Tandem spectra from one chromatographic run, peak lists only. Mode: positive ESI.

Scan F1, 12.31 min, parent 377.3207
81.071:6 83.076:6 95.008:5 100.049:5 110.109:8 121.102:6 125.132:4 126.076:6 128.042:8 133.104:7 143.086:15 147.118:5 161.126:5 171.115:7 201.153:8 208.913:4 211.152:4 218.113:6 223.245:5 236.992:5 237.160:6 251.183:6 251.302:4 252.181:8 253.199:7 262.848:4 262.874:9 264.899:6 265.193:6 293.231:5 311.167:7 313.725:6 313.877:5 318.088:5 353.143:7 377.323:100

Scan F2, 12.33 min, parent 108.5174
97.009:100 98.014:90 98.953:93

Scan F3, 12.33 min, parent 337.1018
174.989:6 200.859:7 237.135:7 284.057:7 288.861:7 293.862:5 295.130:7 296.334:13 311.890:7 328.900:5 331.815:6 335.183:10 335.218:7 337.103:100

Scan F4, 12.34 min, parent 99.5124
88.005:32 89.000:14 97.010:100

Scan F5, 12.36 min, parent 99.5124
88.005:94 97.009:100 98.000:24

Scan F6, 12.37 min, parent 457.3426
98.981:5 120.966:25 133.009:4 162.898:3 171.139:3 185.013:3 189.052:3 201.190:3 208.905:3 212.979:5 233.043:4 233.092:42 247.223:3 251.072:3 251.110:3 275.182:3 284.822:6 324.823:3 344.977:3 345.218:17 363.226:3 374.181:4 379.359:5 383.365:4 385.023:3 389.806:3 395.203:5 412.267:3 412.733:3 414.767:4 415.235:3 429.747:8 431.160:5 450.483:3 455.308:3 457.345:100

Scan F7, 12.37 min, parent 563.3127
93.071:2 115.108:1 129.098:3 130.154:1 148.037:2 158.962:2 166.051:1 243.084:2 278.846:2 281.168:2 302.820:2 311.306:1 314.984:1 340.972:1 390.852:2 393.300:1 401.141:2 401.492:1 403.187:47 404.190:12 421.196:2 424.725:2 427.824:1 435.139:1 470.705:2 516.322:2 519.385:1 537.485:2 539.478:1 546.403:2 547.333:2 560.505:2 560.708:2 561.326:2 561.483:2 563.313:100

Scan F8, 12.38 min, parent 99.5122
87.991:8 88.004:25 89.003:16 97.009:100

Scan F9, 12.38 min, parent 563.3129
109.062:1 123.035:2 278.253:2 403.188:65 403.793:1 404.192:14 405.184:2 406.220:2 409.274:1 496.255:1 557.770:2 561.456:2 563.312:100

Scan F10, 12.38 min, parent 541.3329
225.128:2 241.080:3 245.118:2 271.096:2 283.100:3 313.138:4 325.146:10 327.157:3 339.160:8 340.162:3 353.168:2 353.207:4 380.839:2 381.206:100 382.213:23 383.209:2 541.331:61

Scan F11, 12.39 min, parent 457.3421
80.947:7 98.984:44 108.044:7 113.128:7 115.962:10 116.992:7 120.964:25 137.127:9 184.899:11 190.908:9 204.182:6 233.092:10 251.055:6 262.859:6 265.200:8 269.112:6 295.817:7 306.901:6 323.236:8 334.690:8 338.091:6 340.288:6 340.846:9 345.223:22 346.209:6 350.254:7 362.845:7 370.790:6 391.771:6 398.264:15 412.264:8 413.850:8 423.785:6 426.250:7 435.674:6 457.344:100

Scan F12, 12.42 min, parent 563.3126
133.088:3 138.093:3 159.117:2 167.891:3 175.129:3 176.985:2 186.119:2 190.913:5 193.173:4 203.182:3 205.055:3 208.913:2 226.952:5 253.079:3 260.238:2 277.160:3 281.287:2 282.901:2 300.854:3 308.296:2 310.319:3 311.310:2 362.137:3 397.246:3 403.116:6 403.189:39 404.190:9 439.256:2 458.801:2 469.371:2 470.840:2 479.690:2 482.773:3 538.977:3 561.322:3 563.315:100

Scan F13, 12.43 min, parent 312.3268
81.070:19 85.104:19 107.082:27 123.061:34 141.981:20 157.015:17 191.146:30 226.953:17 266.918:31 268.303:25 269.298:35 272.144:15 294.155:23 294.262:19 294.308:16 297.189:26 310.314:100

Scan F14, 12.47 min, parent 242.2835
85.100:9 110.101:10 131.048:7 153.068:9 160.949:9 185.094:8 187.077:9 188.071:6 189.053:15 199.044:12 200.042:7 200.121:6 201.062:9 201.912:4 211.042:5 212.079:6 218.032:6 225.107:12 226.144:6 227.897:5 233.899:10 242.287:100

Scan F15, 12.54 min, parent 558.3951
80.948:2 81.066:3 93.068:4 121.028:31 121.100:3 135.116:3 150.055:9 161.131:5 162.138:3 163.147:10 164.156:3 166.049:46 188.076:2 206.154:5 234.110:4 328.191:8 329.198:2 396.159:2 396.253:100 397.255:20 398.253:4 403.186:3 558.394:32

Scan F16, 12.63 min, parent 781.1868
147.069:3 167.057:3 169.066:4 184.075:9 223.068:5 225.040:7 250.772:4 281.058:3 285.007:4 297.080:4 299.058:7 300.059:5 337.272:3 355.073:10 356.053:5 358.077:5 359.014:6 361.023:6 371.098:11 372.081:4 372.104:5 373.107:3 374.060:4 381.203:4 446.125:5 447.112:3 448.130:3 545.365:4 654.480:3 743.192:5 777.547:9 778.200:3 778.257:4 778.552:6 779.215:5 781.191:100

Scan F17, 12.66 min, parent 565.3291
85.099:1 89.072:1 133.102:1 158.060:1 162.905:1 192.977:1 223.093:1 275.236:1 278.999:1 282.285:1 285.271:1 297.096:1 297.964:1 299.303:1 310.313:2 324.140:1 337.098:1 343.782:1 382.020:1 384.775:2 397.142:1 398.740:1 403.188:4 442.292:1 480.687:1 496.268:1 506.134:1 521.344:1 532.213:1 544.022:2 562.371:1 562.408:1 563.330:3 563.388:2 563.452:1 565.330:100

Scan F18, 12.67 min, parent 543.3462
109.102:4 123.001:2 126.054:2 191.055:2 193.181:3 272.115:2 297.101:4 314.149:2 315.150:2 325.143:7 339.157:5 353.212:4 366.187:2 381.141:3 381.206:100 382.208:34 383.206:3 543.346:77

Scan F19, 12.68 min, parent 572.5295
107.966:5 137.026:6 146.870:5 149.028:5 161.009:5 165.153:4 175.097:4 182.043:9 188.961:4 191.912:4 209.996:5 211.029:6 252.264:4 254.208:5 254.281:5 264.271:9 265.259:10 268.993:5 270.283:8 272.266:14 282.278:29 283.273:12 300.287:18 308.210:4 429.181:6 511.589:4 530.691:5 536.505:17 537.510:4 553.355:7 554.521:30 555.530:8 556.515:4 561.633:4 569.294:6 572.525:100

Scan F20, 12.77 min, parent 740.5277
147.121:6 149.130:8 159.113:5 195.003:11 227.208:5 261.099:4 263.239:6 278.284:5 286.009:5 306.279:7 337.276:7 402.460:5 417.236:6 433.328:5 467.812:5 485.368:6 508.322:5 522.701:6 574.481:18 575.481:7 596.487:9 597.480:5 599.436:9 599.504:100 600.509:45 601.504:11 696.717:5 698.969:6 711.273:5 737.487:33 737.538:9 737.586:10 737.825:9 737.872:8 738.572:6 740.524:70

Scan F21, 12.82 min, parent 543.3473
125.981:3 134.059:2 180.107:3 189.097:2 208.889:2 226.958:4 229.049:2 232.999:2 233.118:2 241.074:2 241.125:2 245.076:2 255.106:3 271.096:3 271.140:3 276.808:3 285.818:2 288.327:2 297.223:2 311.163:3 325.146:10 326.144:3 332.943:2 339.157:7 352.794:2 353.208:11 355.805:2 380.911:2 381.206:86 382.208:25 383.208:5 391.790:3 522.492:3 539.445:2 540.022:2 543.348:100

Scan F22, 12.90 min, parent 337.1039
80.949:4 83.086:8 114.127:4 121.103:5 164.104:4 190.901:12 203.037:7 207.078:5 208.913:5 224.081:6 226.963:8 228.091:5 234.149:5 275.893:4 293.146:7 310.071:6 333.038:6 335.054:5 335.205:4 337.107:100

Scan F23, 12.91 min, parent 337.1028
93.069:5 109.033:6 125.978:8 132.985:4 153.072:6 184.898:9 186.106:5 190.907:6 202.881:9 202.949:6 214.873:7 217.021:7 220.882:7 224.100:5 252.063:4 256.261:6 277.288:6 296.322:6 335.229:8 335.261:7 337.106:100

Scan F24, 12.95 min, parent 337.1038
150.970:4 159.063:5 179.062:5 184.887:10 198.995:7 201.930:8 208.047:5 235.205:5 268.857:7 275.905:7 277.108:6 277.913:4 279.119:6 310.063:6 335.041:5 335.221:5 337.104:100

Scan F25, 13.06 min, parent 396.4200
90.980:5 109.029:6 140.072:8 158.944:7 158.966:5 161.133:6 173.128:6 184.893:11 188.891:5 209.187:5 218.001:4 226.954:10 227.026:4 230.870:6 271.233:6 337.107:10 337.205:6 353.247:6 354.994:4 357.160:5 373.737:5 379.321:18 396.420:100

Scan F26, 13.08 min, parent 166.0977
83.060:6 109.070:8 109.102:7 121.074:8 122.093:5 123.054:7 124.087:9 125.068:17 125.084:17 137.067:8 147.089:13 166.099:100

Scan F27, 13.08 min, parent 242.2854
90.980:16 117.865:15 125.962:12 126.966:10 157.064:11 177.055:8 179.980:7 189.058:15 192.878:20 199.235:13 201.056:11 218.032:11 218.123:8 218.970:13 220.008:11 226.178:9 227.162:6 238.880:8 239.872:9 242.285:100

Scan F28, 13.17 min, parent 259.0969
90.974:23 128.062:10 131.087:3 145.061:5 170.074:4 172.092:6 175.121:5 177.059:8 185.062:14 188.115:4 189.032:5 189.056:17 190.049:7 190.958:6 201.019:3 201.106:5 202.029:4 203.118:7 205.030:8 205.048:11 214.099:6 215.100:5 217.048:12 217.083:9 218.047:3 219.052:6 227.067:5 229.041:14 230.053:13 231.062:4 235.878:6 243.066:19 244.076:3 251.905:4 259.099:100

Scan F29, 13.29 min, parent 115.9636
74.938:38 115.964:100

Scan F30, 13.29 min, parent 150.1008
80.947:17 108.039:13 108.055:9 110.087:8 147.094:12 150.100:100

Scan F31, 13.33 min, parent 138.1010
109.070:6 110.070:7 115.967:8 116.972:9 118.962:5 122.082:13 138.100:100

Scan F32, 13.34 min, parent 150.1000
108.905:9 109.071:4 111.065:12 116.975:12 124.086:10 131.061:7 132.081:8 133.076:7 134.066:9 134.084:6 150.102:100

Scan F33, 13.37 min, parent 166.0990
80.946:4 83.058:13 111.043:5 120.082:7 120.975:5 124.036:8 124.070:6 124.087:17 124.988:13 125.070:13 126.075:10 137.049:8 148.078:7 148.098:13 149.071:8 166.099:100

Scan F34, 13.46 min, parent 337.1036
190.896:6 198.081:6 200.862:6 218.916:3 219.186:4 223.128:4 291.154:4 291.839:5 319.187:5 322.273:4 325.098:3 335.219:5 335.246:3 335.308:4 337.105:100

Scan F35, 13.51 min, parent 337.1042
172.088:3 185.048:4 190.905:4 198.185:3 200.978:4 232.117:4 252.101:4 255.972:2 259.251:2 264.128:3 277.107:2 298.105:3 310.075:3 330.883:3 334.979:6 335.212:4 337.106:100

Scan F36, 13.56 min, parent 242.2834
90.977:11 98.104:7 99.081:10 107.973:9 111.118:7 131.022:7 158.967:3 159.004:5 161.972:7 175.950:5 196.092:6 196.969:5 197.978:5 199.224:5 200.232:7 202.997:7 214.065:4 228.891:6 240.235:9 242.282:100

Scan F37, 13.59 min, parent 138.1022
116.971:21 122.080:8 138.104:100

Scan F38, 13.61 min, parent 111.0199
79.000:16 88.005:28 89.002:43 97.009:100 98.007:46 99.007:11 100.013:34 106.014:27 107.010:34 108.873:8 109.018:36 111.018:27

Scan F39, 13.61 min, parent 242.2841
85.102:9 90.975:10 106.950:9 122.085:9 131.047:7 133.972:7 135.982:10 149.081:8 158.966:9 161.062:8 161.979:10 172.983:10 179.977:16 210.888:10 242.286:100

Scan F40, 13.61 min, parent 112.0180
79.001:10 79.997:11 86.058:8 88.004:38 89.002:20 93.003:10 94.945:9 97.008:95 98.007:35 100.010:23 101.012:29 106.014:100 107.011:17 108.011:10 109.020:7 110.019:51 110.078:6

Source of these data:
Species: Citrus sinensis
Instrument: maXis 4G
Preparation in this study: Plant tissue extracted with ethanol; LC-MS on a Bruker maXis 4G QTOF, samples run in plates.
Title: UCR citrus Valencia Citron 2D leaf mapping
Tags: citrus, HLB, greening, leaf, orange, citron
